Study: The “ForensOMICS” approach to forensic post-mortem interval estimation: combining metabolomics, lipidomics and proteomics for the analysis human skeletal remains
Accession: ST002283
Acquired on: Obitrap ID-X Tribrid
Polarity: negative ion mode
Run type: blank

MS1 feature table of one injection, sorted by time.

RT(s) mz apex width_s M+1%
502 694.784 2.1e4 6 -
502 708.525 3.8e4 5 -
502 758.464 2.1e4 6 -
502 583.213 2.3e4 14 -
502 769.447 3.4e4 4 -
502 690.390 2.8e4 7 -
502 601.376 2.4e4 6 -
502 720.569 2.3e4 14 -
503 1059.826 2.5e4 2 -
503 1102.875 2.2e4 3 -
503 895.653 3.1e4 8 -
503 798.509 2.9e4 5 -
503 883.599 2.4e4 3 74
503 921.597 2.2e4 5 -
503 852.603 2.2e4 2 -
503 703.444 2.2e4 19 -
503 661.399 2.4e4 6 -
503 809.623 2.2e4 4 -
504 394.889 2.2e4 13 -
504 692.851 2.1e4 8 -
504 576.860 2.1e4 6 -
504 487.306 2.0e4 2 -
505 800.426 2.6e4 14 -
505 512.176 2.1e4 24 -
505 375.256 3.1e4 3 -
505 637.322 2.8e4 7 -
505 520.391 2.3e4 18 -
505 824.617 2.4e4 3 -
505 962.631 2.1e4 2 -
505 642.836 2.1e4 6 -
505 628.794 2.5e4 23 -
506 879.553 2.3e4 7 -
506 843.566 2.2e4 2 -
506 798.508 2.1e4 1 -
506 748.430 3.4e4 9 -
506 687.430 3.1e4 4 -
507 1045.702 2.4e4 2 -
507 765.455 3.9e4 32 -
507 777.590 2.5e4 12 -
507 828.512 2.3e4 7 -
507 1102.875 2.3e4 6 -
507 824.615 2.2e4 5 -
507 370.075 2.2e4 17 -
507 769.511 2.1e4 6 -
507 895.653 2.6e4 3 -
507 773.377 2.3e4 4 -
507 510.347 2.2e4 10 -
508 753.408 2.7e4 9 -
508 532.369 2.2e4 12 -
508 852.603 2.1e4 1 -
508 709.531 2.1e4 2 -
509 574.848 2.5e4 11 -
509 370.885 2.1e4 3 -
509 962.631 2.2e4 2 -
510 377.248 2.6e4 2 -
510 690.390 2.4e4 8 -
510 770.449 2.0e4 5 -
510 475.155 2.2e4 5 -
510 979.673 3.5e4 1 -
510 807.428 2.2e4 1 -
510 991.637 2.0e4 3 91
510 903.599 2.4e4 10 -
510 653.582 2.1e4 5 -
510 521.912 3.5e4 26 -
510 850.815 2.8e4 30 -
510 595.856 2.5e4 1 -
510 700.444 2.5e4 5 -
510 630.809 2.4e4 7 -
511 572.341 2.4e4 4 -
511 628.794 2.3e4 3 -
511 536.279 2.1e4 18 -
511 413.123 2.3e4 10 -
511 720.568 2.5e4 9 -
511 605.885 2.3e4 14 -
511 774.797 2.2e4 8 -
511 377.294 2.1e4 2 -
512 798.508 2.4e4 16 -
512 608.320 2.9e4 6 -
512 855.559 2.2e4 9 -
512 352.910 2.1e4 2 -
512 454.848 2.1e4 8 -
512 684.506 2.7e4 19 -
512 828.512 2.6e4 2 -
512 749.429 2.2e4 3 -
512 1060.828 2.1e4 2 -
512 651.368 2.6e4 13 -
512 798.809 2.0e4 10 -
512 595.856 2.6e4 7 -
512 495.361 2.1e4 5 -
513 936.697 2.1e4 2 -
513 488.889 2.9e4 6 -
513 692.849 2.2e4 3 -
513 903.597 2.9e4 3 -
513 661.399 2.5e4 2 -
513 842.471 2.8e4 11 -
514 652.809 2.4e4 10 -
514 1102.875 2.7e4 4 -
514 855.558 2.1e4 2 -
514 494.834 2.1e4 4 -
514 495.361 2.1e4 5 -
